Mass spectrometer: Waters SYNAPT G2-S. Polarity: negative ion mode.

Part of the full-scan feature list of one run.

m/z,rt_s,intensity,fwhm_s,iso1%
599.189,552,8.9e2,7,-
261.186,553,3.4e3,3,-
737.350,553,3.2e3,11,39
533.288,553,2.6e3,7,24
1022.742,553,1.6e3,15,51
819.505,553,1.4e3,10,-
820.511,553,1.3e3,9,-
1054.712,553,1.2e3,16,64
698.356,553,1.1e3,15,-
735.413,554,6.9e3,5,40
586.313,554,6.4e3,4,-
1076.788,554,4.8e3,20,56
391.125,554,4.7e3,21,37
347.183,554,4.4e3,6,-
832.513,554,4.1e3,4,-
526.293,554,3.6e3,5,37
818.500,554,1.3e3,6,-
379.121,554,1.3e3,9,-
335.225,554,1.2e3,15,-
884.448,554,1.2e3,10,-
715.360,554,1.1e3,10,-
216.854,554,8.9e2,37,-
431.117,555,4.0e3,25,-
551.259,555,2.7e3,5,-
1070.742,555,2.3e3,18,63
1100.788,555,2.2e3,17,65
497.166,555,2.1e3,79,-
1046.742,555,1.6e3,25,63
623.189,555,1.1e3,6,-
783.444,555,1.1e3,5,-
79.958,555,9.3e2,50,-
1122.772,555,9.1e2,20,-
424.246,556,7.0e3,4,-
583.197,556,6.6e3,6,32
797.460,556,6.1e3,6,35
827.417,556,4.9e3,10,38
546.282,556,4.9e3,5,31
255.233,556,3.3e3,6,-
1076.693,556,2.6e3,17,52
1096.758,556,2.6e3,21,73
805.378,556,2.1e3,14,47
291.755,556,1.5e3,11,-
291.731,556,1.1e3,13,-
705.473,557,7.5e3,4,39
1148.841,557,3.8e3,5,-
496.268,557,3.6e3,6,30
901.565,557,3.3e3,6,-
389.269,557,2.8e3,4,-
883.442,557,2.6e3,13,-
479.278,557,2.1e3,8,-
801.403,557,2.1e3,9,40
1074.772,557,1.9e3,20,55
609.364,557,1.8e3,5,-
376.177,557,1.8e3,17,-
291.783,557,1.4e3,7,-
1123.776,557,1.2e3,8,86
708.487,557,1.2e3,5,-
1102.710,557,1.1e3,15,-
452.278,558,7.5e3,4,-
843.411,558,6.1e3,14,46
474.262,558,6.1e3,4,-
459.272,558,5.0e3,5,-
1078.789,558,1.3e3,15,-
593.368,558,1.1e3,10,-
749.351,559,2.1e3,10,31
540.333,559,1.7e3,6,-
566.344,559,1.2e3,6,-
784.393,559,9.4e2,16,-
450.262,560,4.8e3,5,-
562.314,560,4.2e3,5,38
502.292,560,3.3e3,5,-
659.342,560,1.9e3,5,-
480.274,560,1.8e3,6,-
367.215,560,1.5e3,6,-
775.526,560,1.2e3,7,-
792.528,560,1.1e3,14,-
626.859,560,1.1e3,43,-
585.304,562,7.5e3,8,-
586.311,562,6.8e3,5,28
825.402,562,5.8e3,16,52
881.429,562,1.9e3,18,48
763.366,562,1.8e3,10,48
639.371,562,1.8e3,11,54
819.391,562,1.7e3,15,56
432.119,562,1.4e3,19,-
489.277,562,9.8e2,7,-
1104.721,562,8.7e2,19,-
438.263,563,5.4e3,4,-
777.546,563,2.3e3,20,-
902.520,563,2.2e3,29,-
524.300,563,2.1e3,8,-
393.171,563,1.4e3,9,-
926.516,563,1.1e3,34,-
341.190,563,1.1e3,7,-
183.012,563,9.8e2,12,-
771.391,564,5.9e3,9,39
855.412,564,2.8e3,14,37
791.396,564,1.3e3,16,45
897.423,564,1.2e3,15,59
609.211,564,1.0e3,10,-
